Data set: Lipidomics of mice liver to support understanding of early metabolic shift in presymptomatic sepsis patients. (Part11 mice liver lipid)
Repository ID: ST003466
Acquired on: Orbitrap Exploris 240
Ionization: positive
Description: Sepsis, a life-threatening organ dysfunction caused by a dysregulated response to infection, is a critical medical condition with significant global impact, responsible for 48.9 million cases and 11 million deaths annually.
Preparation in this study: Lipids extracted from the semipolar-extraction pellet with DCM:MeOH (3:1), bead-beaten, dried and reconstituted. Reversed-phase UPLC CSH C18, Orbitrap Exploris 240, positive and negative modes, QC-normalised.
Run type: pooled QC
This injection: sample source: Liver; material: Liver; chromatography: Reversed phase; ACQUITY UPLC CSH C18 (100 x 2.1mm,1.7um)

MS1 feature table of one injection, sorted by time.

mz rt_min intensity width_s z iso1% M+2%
650.645 14.56 1.7e6 4 1 47 15
524.459 14.56 9.3e5 5 1 55 -
1361.309 14.56 9.3e5 13 1 66 45
1322.323 14.57 4.6e6 18 1 118 -
844.276 14.57 6.7e5 4 - - -
1274.251 14.57 3.8e5 10 - - -
1111.288 14.58 1.0e6 4 1 98 107
1294.284 14.58 8.0e5 17 1 115 102
846.275 14.58 6.7e5 3 - - -
1214.386 14.58 6.7e5 3 - - -
285.010 14.58 6.0e5 4 - - -
845.278 14.58 6.0e5 4 - - -
624.630 14.58 5.5e5 4 - - -
664.457 14.58 4.2e5 12 - - -
297.597 14.58 4.1e5 3 - - -
440.358 14.58 3.4e5 4 - - -
1230.413 14.59 3.0e6 4 1 95 100
1215.385 14.59 1.2e6 4 - - -
1229.399 14.59 1.2e6 3 - - -
299.062 14.59 1.2e6 4 - - -
359.029 14.59 1.1e6 4 - - -
355.070 14.59 8.9e5 4 - - -
1477.342 14.59 4.6e5 33 - - -
297.098 14.59 4.6e5 4 - - -
297.348 14.59 4.4e5 3 - - -
1204.390 14.59 4.2e5 3 - - -
1458.311 14.59 3.4e5 10 - - -
925.269 14.59 3.4e5 9 - - -
297.589 14.59 3.4e5 3 - - -
1359.311 14.60 2.8e6 21 1 55 -
1356.321 14.60 2.7e6 8 1 108 -
1190.550 14.60 1.7e6 4 1 66 -
203.086 14.60 1.4e6 5 - - -
1173.351 14.60 6.0e5 3 1 101 100
1329.315 14.60 4.4e5 27 - - -
703.214 14.60 3.4e5 18 - - -
1262.369 14.61 3.8e6 5 1 103 89
1130.331 14.61 1.4e6 4 1 109 87
1354.334 14.61 1.3e6 5 1 109 -
832.279 14.61 1.1e6 4 1 75 83
1261.377 14.62 1.7e6 3 - - -
1260.375 14.62 1.2e6 3 - - -
1249.343 14.62 5.2e5 5 1 88 68
569.434 14.62 4.2e5 10 - - -
1248.343 14.62 4.0e5 8 - - -
224.128 14.62 3.8e5 38 - - -
1234.329 14.63 5.0e5 4 - - -
662.645 14.63 4.1e5 3 - - -
1085.345 14.64 8.2e5 3 1 97 71
1084.345 14.64 7.0e5 3 - - -
1220.343 14.64 4.5e5 18 - - -
636.629 14.65 3.5e6 4 1 46 -
1057.276 14.65 2.9e6 4 - - -
658.611 14.65 2.9e6 4 1 47 12
1056.276 14.65 2.7e6 4 - - -
618.619 14.65 1.1e6 4 1 44 -
709.719 14.65 8.7e5 3 1 49 -
1380.420 14.65 5.0e5 7 - - -
1252.229 14.65 4.2e5 5 - - -
674.585 14.65 3.7e5 3 - - -
1442.642 14.66 1.8e6 4 - - -
1059.276 14.66 1.6e6 5 1 64 -
1408.366 14.66 1.5e6 4 1 109 82
299.062 14.66 9.5e5 4 1 18 -
1381.417 14.66 7.2e5 5 1 98 79
285.009 14.66 6.6e5 3 - - -
1468.423 14.66 5.7e5 3 - - -
1432.369 14.66 5.5e5 8 - - -
360.609 14.66 4.6e5 3 - - -
438.379 14.66 4.5e5 41 - - -
360.975 14.66 4.2e5 3 - - -
526.432 14.66 4.2e5 404 - - -
446.121 14.66 4.0e5 5 - - -
519.139 14.66 3.5e5 5 - - -
554.176 14.66 3.4e5 38 1 47 -
1484.442 14.67 3.6e6 4 1 125 -
1416.277 14.67 2.7e6 31 1 126 -
1442.168 14.67 2.5e6 4 1 109 -
1444.640 14.67 2.5e6 4 - - -
1463.327 14.67 1.8e6 4 1 141 -
1446.638 14.67 1.4e6 3 - - -
1444.096 14.67 1.4e6 4 - - -
1429.368 14.67 1.1e6 4 1 122 -
359.029 14.67 1.1e6 4 1 28 -
1407.364 14.67 1.0e6 4 - - -
1331.455 14.67 9.9e5 3 1 100 63
1442.099 14.67 8.6e5 3 - - -
268.978 14.67 7.7e5 4 - - -
1444.707 14.67 7.6e5 4 - - -
1427.382 14.67 6.2e5 3 - - -
360.858 14.67 4.1e5 4 - - -
361.108 14.67 3.9e5 4 2 69 -
361.224 14.67 3.8e5 3 - - -
1456.415 14.67 3.8e5 4 1 120 -
361.474 14.67 3.7e5 3 - - -
570.458 14.67 3.4e5 124 - - -
452.395 14.67 3.3e5 15 - - -
274.274 14.67 3.3e5 12 - - -
1446.312 14.69 4.1e6 5 - - -
1385.291 14.69 1.7e6 5 - - -
